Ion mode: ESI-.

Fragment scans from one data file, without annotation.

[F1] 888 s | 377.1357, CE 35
* 233.1295/220
* 271.1449/343
* 272.1481/47
* 297.1241/29
* 308.9149/101
* 308.9511/53
* 315.1347/1000
* 316.1381/138

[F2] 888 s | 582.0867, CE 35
* 378.9181/29
* 406.0530/1000
* 407.0559/148
* 446.9052/58
* 514.8958/34

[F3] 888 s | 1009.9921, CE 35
* 485.2370/37
* 523.2890/47
* 553.2994/105
* 554.3023/26
* 869.9452/28
* 870.4467/27
* 878.9505/60
* 879.4524/48
* 918.9456/40
* 919.4465/38
* 927.9514/30
* 928.4530/22
* 977.4747/24
* 982.9746/123
* 983.4756/127
* 983.9769/43
* 986.4816/24
* 991.9796/1000
* 992.4807/942
* 992.9816/377
* 993.4825/33
* 1000.9849/22

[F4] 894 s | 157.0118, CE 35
* 89.0242/1000

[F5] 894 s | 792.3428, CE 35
* 516.2458/296
* 517.2491/52
* 534.2570/22
* 627.2730/52
* 645.2880/262
* 646.2916/63
* 756.3202/149
* 757.3223/43
* 774.3304/1000
* 775.3336/225

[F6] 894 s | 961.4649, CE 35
* 310.1413/28
* 328.1515/26
* 420.2250/45
* 534.3044/189
* 731.3730/132
* 732.3755/23
* 828.4278/68
* 845.4515/1000
* 846.4396/703
* 847.4383/106
* 855.4724/32
* 899.4610/41
* 917.4719/48
* 925.4413/158
* 926.4459/33
* 943.4518/293
* 944.4561/53

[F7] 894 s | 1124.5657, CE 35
* 1010.5150/246
* 1091.5566/215
* 1091.8896/243
* 1097.2255/401
* 1097.5601/662
* 1097.8934/496
* 1098.2269/270
* 1102.8864/320
* 1103.2240/550
* 1103.5592/577
* 1103.8950/375
* 1104.8875/239
* 1106.8853/376
* 1107.2181/472
* 1107.5504/284
* 1108.5560/631
* 1108.8896/1000
* 1109.2233/796
* 1109.5566/458
* 1112.5569/339
* 1112.8885/502
* 1113.2207/294

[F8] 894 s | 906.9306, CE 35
* 464.1759/45
* 803.3932/36
* 803.8930/28
* 861.4247/25
* 868.9062/22
* 870.9121/35
* 871.4152/26
* 876.9181/249
* 877.4195/245
* 877.9215/113
* 882.9186/93
* 883.4164/135
* 883.9152/89
* 885.9188/30
* 886.4214/27
* 891.9239/1000
* 892.4252/894
* 892.9263/305
* 897.9249/93
* 898.4227/65

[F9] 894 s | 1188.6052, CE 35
* 648.3093/50
* 772.3962/108
* 772.8973/111
* 773.3999/48
* 933.4520/114
* 933.9550/126
* 934.4581/59
* 934.9546/31
* 942.4593/896
* 942.9609/1000
* 943.4628/486
* 943.9631/150
* 951.4680/259
* 951.9682/222
* 952.4666/56
* 959.9766/22
* 960.4805/54
* 1158.0867/24
* 1170.5938/341
* 1171.0955/378
* 1171.5952/180
* 1172.0956/60

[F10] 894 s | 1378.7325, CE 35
* 1318.7104/104
* 1319.7159/70
* 1330.7135/48
* 1348.7207/1000
* 1349.7233/515
* 1361.7181/21

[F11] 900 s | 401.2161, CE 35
* 171.1024/30
* 189.1130/1000
* 190.1163/71
* 193.0843/21
* 211.0950/370
* 229.1055/133
* 271.1161/263
* 341.1941/966
* 342.1974/132
* 355.0448/36
* 365.1941/672
* 366.1977/82
* 383.2046/769
* 384.2084/66

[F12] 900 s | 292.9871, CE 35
* 89.0245/137
* 112.9854/21
* 157.0117/1000
* 158.0149/27
* 203.9034/27
* 224.8825/42
* 224.9386/25
* 224.9864/73
* 224.9990/117
* 246.9203/57
* 246.9922/26
* 247.8936/98
* 248.8970/42
* 248.9179/26
* 264.9310/84

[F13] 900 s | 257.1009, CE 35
* 172.9909/21
* 189.1130/1000
* 190.1163/83
* 239.0899/136

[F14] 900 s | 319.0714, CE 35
* 146.9611/68
* 188.9717/34
* 259.0499/78
* 273.0654/1000
* 274.0686/75
* 274.9168/89
* 301.0603/683
* 302.0641/46

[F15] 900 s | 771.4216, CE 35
* 622.8381/21
* 636.3711/30
* 666.3845/45
* 747.4083/62
* 747.9108/54
* 748.4082/23
* 756.4144/1000
* 756.9157/755
* 757.4173/267
* 762.4147/124
* 762.9147/77
* 763.4172/25

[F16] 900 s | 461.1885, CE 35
* 393.2004/1000
* 394.2041/137
* 415.1826/144
* 425.1375/266
* 426.1411/47

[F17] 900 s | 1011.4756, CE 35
* 643.3051/21
* 687.3320/44
* 836.3526/22
* 949.4373/24
* 950.4226/77
* 967.4476/1000
* 968.4506/272
* 993.4658/29

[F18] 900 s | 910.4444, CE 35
* 843.9309/35
* 861.9077/143
* 862.4130/168
* 862.9098/60
* 870.4206/199
* 870.9197/260
* 871.4213/196
* 871.9167/59
* 879.4261/351
* 879.9270/306
* 880.4264/154
* 883.4333/34
* 883.9232/287
* 884.4222/293
* 888.4314/144
* 888.9319/86
* 889.4352/72
* 892.4329/853
* 892.9311/1000
* 893.4303/608
* 893.9255/126
* 901.4411/54

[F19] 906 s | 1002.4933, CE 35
* 775.9202/118
* 790.9255/227
* 791.4268/202
* 858.4467/231
* 933.4915/294
* 933.9930/337
* 934.4938/168
* 948.4965/226
* 948.9978/229
* 949.4989/121
* 955.4866/124
* 955.9875/131
* 970.4909/251
* 970.9928/279
* 971.4940/162
* 978.4800/197
* 978.9815/222
* 979.4822/130
* 987.4855/934
* 987.9866/1000
* 988.4871/551
* 988.9882/131

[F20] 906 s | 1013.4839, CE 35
* 744.8359/46
* 759.8415/50
* 858.4462/95
* 859.4489/50
* 944.4819/101
* 944.9834/134
* 945.4835/78
* 959.4873/57
* 959.9887/70
* 966.4771/97
* 966.9778/111
* 967.4790/65
* 981.4816/152
* 981.9835/153
* 982.4833/82
* 989.4704/144
* 989.9717/165
* 990.4713/94
* 998.4759/936
* 998.9768/1000
* 999.4778/529
* 999.9778/138

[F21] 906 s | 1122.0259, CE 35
* 982.9436/150
* 983.4449/188
* 983.9457/127
* 995.9513/127
* 996.4515/156
* 1004.9564/311
* 1005.4577/344
* 1005.9583/163
* 1081.0181/162
* 1081.5192/190
* 1082.0077/219
* 1082.5004/255
* 1082.9983/185
* 1091.0048/714
* 1091.5057/837
* 1092.0066/464
* 1092.5079/115
* 1100.5109/101
* 1104.0121/679
* 1104.5107/1000
* 1105.0104/697
* 1105.5089/211

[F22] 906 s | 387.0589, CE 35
* 276.0002/80
* 318.9070/23
* 319.0706/529
* 320.0742/49
* 341.0527/1000
* 342.0563/76
* 342.9935/30
* 369.0475/39

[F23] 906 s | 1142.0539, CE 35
* 920.3693/1000
* 921.3723/460
* 922.3750/87
* 1004.5656/27
* 1034.5739/97
* 1035.5754/48
* 1112.0337/45
* 1112.5356/52
* 1113.0367/34
* 1118.0415/31
* 1124.0414/28
* 1124.5361/76
* 1125.0356/73
* 1125.5375/36
* 1133.0453/59

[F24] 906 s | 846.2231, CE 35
* 800.2169/1000
* 801.2201/300

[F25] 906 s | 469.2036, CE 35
* 257.1001/23
* 401.2151/1000
* 402.2187/143
* 423.0331/27
* 423.2002/26

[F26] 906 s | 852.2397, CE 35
* 784.2513/124
* 785.2548/39
* 794.0946/56
* 806.2338/1000
* 807.2370/293
* 816.1904/136
* 817.1906/51

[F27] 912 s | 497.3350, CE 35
* 451.3288/1000
* 452.3314/219

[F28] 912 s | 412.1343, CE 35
* 364.1665/1000
* 365.1693/183

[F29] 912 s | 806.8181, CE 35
* 664.7972/56
* 665.2987/34
* 713.7861/29
* 718.8083/20
* 719.3085/20
* 727.8126/49
* 728.3144/45
* 736.8176/31
* 737.3194/25
* 739.8182/140
* 740.3196/125
* 740.8207/32
* 748.8236/735
* 749.3248/604
* 749.8259/135
* 757.8291/1000
* 758.3301/740
* 758.8312/163

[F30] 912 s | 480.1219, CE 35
* 412.1334/1000
* 413.1363/200

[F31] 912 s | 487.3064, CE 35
* 451.3285/1000
* 452.3318/234

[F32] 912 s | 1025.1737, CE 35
* 884.4148/209
* 980.8277/507
* 981.1608/664
* 981.4938/489
* 981.8265/257
* 986.8316/787
* 987.1643/1000
* 987.4977/801
* 987.8307/407
* 997.8346/192
* 998.1688/282
* 998.5028/272
* 1003.8366/324
* 1004.1719/439
* 1004.5053/356
* 1004.8400/187
* 1009.1657/222
* 1009.4979/349
* 1009.8319/273
* 1013.1648/229
* 1013.4973/313
* 1013.8309/232

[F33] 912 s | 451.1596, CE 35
* 304.9138/32
* 393.2006/1000
* 394.2040/141

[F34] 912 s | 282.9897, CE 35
* 79.9572/40
* 118.9419/62
* 134.0372/21
* 135.0453/122
* 152.9782/41
* 157.0271/1000
* 158.0304/65
* 175.0377/132
* 189.0167/24
* 203.0326/209
* 220.9890/121
* 238.9996/658
* 239.8617/30
* 240.0026/36
* 265.1806/42

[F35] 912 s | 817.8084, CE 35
* 675.7881/27
* 676.2888/24
* 738.8032/52
* 739.3045/46
* 747.8086/59
* 748.3095/42
* 750.8090/35
* 751.3099/31
* 759.8140/530
* 760.3155/385
* 760.8164/145
* 768.8195/1000
* 769.3208/678
* 769.8222/222

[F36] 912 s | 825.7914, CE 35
* 675.2587/37
* 675.7591/26
* 687.7481/63
* 688.2510/26
* 693.7495/30
* 702.7546/66
* 703.2548/40
* 724.2660/40
* 746.7853/81
* 747.2873/47
* 747.7361/97
* 748.2411/68
* 755.7915/104
* 756.2928/77
* 756.7945/30
* 767.7981/265
* 768.2988/180
* 768.7982/69
* 776.8023/1000
* 777.3038/689
* 777.8048/220
* 816.7877/48

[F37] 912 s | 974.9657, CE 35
* 883.9194/70
* 884.4215/94
* 884.9233/56
* 892.9238/67
* 893.4282/60
* 926.4373/53
* 934.9427/124
* 935.4442/193
* 935.9401/108
* 936.4470/54
* 943.9478/173
* 944.4482/201
* 944.9502/121
* 945.4509/58
* 947.9500/142
* 948.4499/183
* 948.9498/96
* 953.4546/65
* 956.9547/842
* 957.4557/1000
* 957.9573/423
* 958.4584/130

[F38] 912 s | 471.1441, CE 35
* 391.1330/86
* 424.1288/35
* 425.1377/1000
* 426.1412/155
* 435.1226/117
* 436.1240/25
* 453.1331/236
* 454.1352/42

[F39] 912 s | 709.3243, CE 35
* 334.1436/32
* 374.1719/145
* 431.1922/28
* 548.2539/47
* 592.2437/85
* 618.3016/81
* 627.3136/73
* 645.3243/1000
* 646.3272/175
* 691.3119/229
* 692.3113/32
* 694.3001/54

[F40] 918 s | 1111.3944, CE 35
* 354.1077/26
* 483.1500/69
* 501.1602/36
* 581.1497/50
* 598.1764/244
* 599.1793/41
* 615.2026/50
* 695.1923/281
* 696.1953/53
* 712.2191/34
* 713.2038/31
* 730.2295/28
* 1075.3715/53
* 1076.3612/29
* 1093.3821/1000
* 1094.3832/303

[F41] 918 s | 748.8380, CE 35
* 275.1038/47
* 537.2550/39
* 604.3203/49
* 622.3311/98
* 623.3343/32
* 720.3307/23
* 730.8257/429
* 731.3268/318
* 731.8276/102
* 739.8310/1000
* 740.3321/573
* 740.8334/128

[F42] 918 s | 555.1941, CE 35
* 265.1307/27
* 283.1413/143
* 380.1573/49
* 397.1839/261
* 398.1871/47
* 483.1493/37
* 494.1998/59
* 501.1593/39
* 546.1876/1000
* 546.6882/498
* 547.1891/119

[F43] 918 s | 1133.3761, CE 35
* 354.1075/104
* 505.1316/116
* 523.1421/54
* 558.1578/54
* 602.1475/71
* 603.1310/84
* 609.2266/158
* 620.1579/592
* 621.1608/103
* 631.2097/54
* 637.1848/60
* 653.1902/75
* 699.1631/76
* 717.1738/655
* 718.1770/132
* 734.2002/72
* 735.1847/139
* 752.2107/128
* 849.2260/63
* 1113.3685/84
* 1115.3641/1000
* 1116.3611/359

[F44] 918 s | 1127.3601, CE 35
* 370.0721/48
* 499.1149/189
* 517.1254/119
* 596.1312/79
* 597.1149/105
* 614.1412/726
* 615.1442/134
* 631.1672/69
* 647.1738/145
* 693.1468/89
* 711.1576/559
* 712.1612/104
* 728.1838/98
* 729.1682/196
* 730.1711/30
* 746.1943/137
* 843.2090/134
* 1092.3265/29
* 1109.3481/1000
* 1110.3483/334
* 1111.3958/101
* 1112.3949/35

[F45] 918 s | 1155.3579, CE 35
* 527.1129/120
* 534.1923/133
* 620.1577/296
* 624.1291/368
* 625.1159/138
* 627.1398/119
* 631.2085/134
* 642.1395/1000
* 643.1428/170
* 653.1908/367
* 721.1453/187
* 724.1569/219
* 757.1668/154
* 774.1929/340
* 853.1983/210
* 871.2084/508
* 872.2111/127
* 1008.3024/262
* 1135.3507/360
* 1136.3534/149
* 1137.3438/381
* 1138.3344/301

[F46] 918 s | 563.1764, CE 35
* 265.1309/258
* 283.1413/966
* 284.1449/98
* 332.1250/82
* 364.0805/54
* 380.1574/276
* 381.1602/35
* 397.1838/752
* 398.1866/125
* 412.0963/45
* 421.1018/418
* 422.1041/37
* 494.1998/133
* 499.1148/118
* 512.2101/138
* 517.1245/757
* 518.1281/146
* 545.1650/88
* 545.6639/35
* 554.1706/1000
* 554.6694/445
* 555.1709/122

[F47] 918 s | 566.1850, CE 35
* 265.1308/246
* 283.1413/890
* 284.1450/84
* 332.1253/179
* 354.1070/152
* 379.1737/39
* 380.1571/161
* 397.1838/1000
* 398.1873/144
* 424.1101/163
* 483.1494/80
* 494.1993/92
* 505.1304/83
* 512.2102/125
* 523.1414/424
* 524.1446/86
* 534.1924/64
* 556.1806/361
* 556.6825/165
* 557.1790/534
* 557.6745/289
* 558.1741/93

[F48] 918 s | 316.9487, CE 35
* 112.9860/578
* 180.9006/52
* 180.9731/171
* 221.8429/61
* 227.9745/43
* 248.8994/117
* 248.9604/1000
* 249.9655/29
* 255.9696/24
* 262.9171/108
* 271.9124/21
* 272.9389/60
* 273.8922/49
* 273.9105/28
* 288.9332/66

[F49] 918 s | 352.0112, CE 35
* 224.9836/67
* 229.0170/53
* 243.0330/42
* 250.9991/72
* 254.9965/176
* 262.8580/150
* 265.0147/78
* 272.0537/1000
* 273.0572/98
* 278.0101/249
* 278.9941/56
* 280.0257/141
* 280.8684/41
* 281.0098/511
* 284.9310/87
* 284.9505/135
* 288.0483/45
* 292.9973/109
* 308.0206/898
* 309.0236/74
* 324.9379/35
* 333.9998/122

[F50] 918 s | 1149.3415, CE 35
* 521.0965/225
* 539.1069/338
* 609.2258/185
* 618.1126/161
* 636.1232/691
* 637.1274/115
* 715.1289/130
* 733.1423/168
* 750.1641/173
* 751.1501/367
* 768.1758/698
* 769.1777/131
* 847.1820/467
* 848.1693/287
* 865.1916/866
* 866.1956/199
* 1002.2873/201
* 1034.3141/146
* 1131.3303/1000
* 1132.3218/551
* 1133.3781/556
* 1134.3767/148

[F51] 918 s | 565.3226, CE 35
* 292.9875/34
* 304.9149/153
* 360.8589/40
* 360.9744/46
* 428.8443/40
* 428.9612/99
* 429.8601/44
* 434.8719/383
* 435.8745/45
* 451.3290/737
* 452.3329/103
* 496.7771/43
* 496.8323/117
* 496.8714/107
* 497.3343/1000
* 497.7757/76
* 497.9003/84
* 498.3365/184
* 505.9812/30
* 519.3146/57
* 548.2514/35

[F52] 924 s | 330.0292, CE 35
* 250.0720/1000
* 251.0755/98

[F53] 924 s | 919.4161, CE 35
* 747.3675/35
* 827.3558/60
* 828.3588/30
* 883.3937/40
* 901.4042/1000
* 902.4070/289

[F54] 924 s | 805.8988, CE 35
* 454.2056/75
* 780.3571/30
* 783.4152/152
* 784.4182/57
* 790.8916/1000
* 791.3923/739
* 791.8924/253

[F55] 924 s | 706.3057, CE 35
* 671.2671/181
* 672.2697/53
* 688.2934/1000
* 689.2966/200

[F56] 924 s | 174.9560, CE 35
* 146.9610/1000

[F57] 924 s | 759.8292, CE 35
* 426.1275/25
* 604.3208/101
* 605.3222/31
* 622.3309/322
* 623.3338/105
* 644.3120/26
* 741.8164/144
* 742.3176/139
* 742.8175/46
* 750.8217/1000
* 751.3231/540
* 751.8238/106

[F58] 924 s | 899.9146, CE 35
* 282.1463/20
* 550.2998/84
* 551.3028/25
* 615.2540/35
* 615.7564/28
* 861.4463/313
* 862.4496/161
* 863.4517/40
* 890.9073/1000
* 891.4090/695
* 891.9101/157

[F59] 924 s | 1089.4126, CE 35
* 461.1678/21
* 559.1679/28
* 576.1940/53
* 593.2209/30
* 673.2103/159
* 674.2134/27
* 690.2366/23
* 1053.3903/31
* 1054.3770/66
* 1071.4003/1000
* 1072.3990/331

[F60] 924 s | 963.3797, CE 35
* 420.1499/44
* 524.2117/117
* 525.2156/23
* 581.2331/79
* 592.2378/28
* 649.2591/31
* 774.3042/39
* 778.2721/25
* 871.3202/1000
* 872.3231/261
* 943.3745/34
* 945.3691/103

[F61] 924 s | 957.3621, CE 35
* 436.1148/66
* 768.2890/34
* 772.2560/101
* 773.2611/21
* 865.3035/1000
* 866.3064/310
* 939.3518/571
* 940.3537/145

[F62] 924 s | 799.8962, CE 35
* 241.1185/30
* 338.1350/74
* 781.8827/192
* 782.3847/247
* 782.8843/102
* 790.8886/1000
* 791.3897/672
* 791.8910/134

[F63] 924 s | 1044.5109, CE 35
* 870.3997/43
* 888.4095/39
* 903.4708/22
* 983.4575/63
* 984.4716/63
* 1000.5210/38
* 1008.4878/80
* 1026.4993/1000
* 1027.5021/338
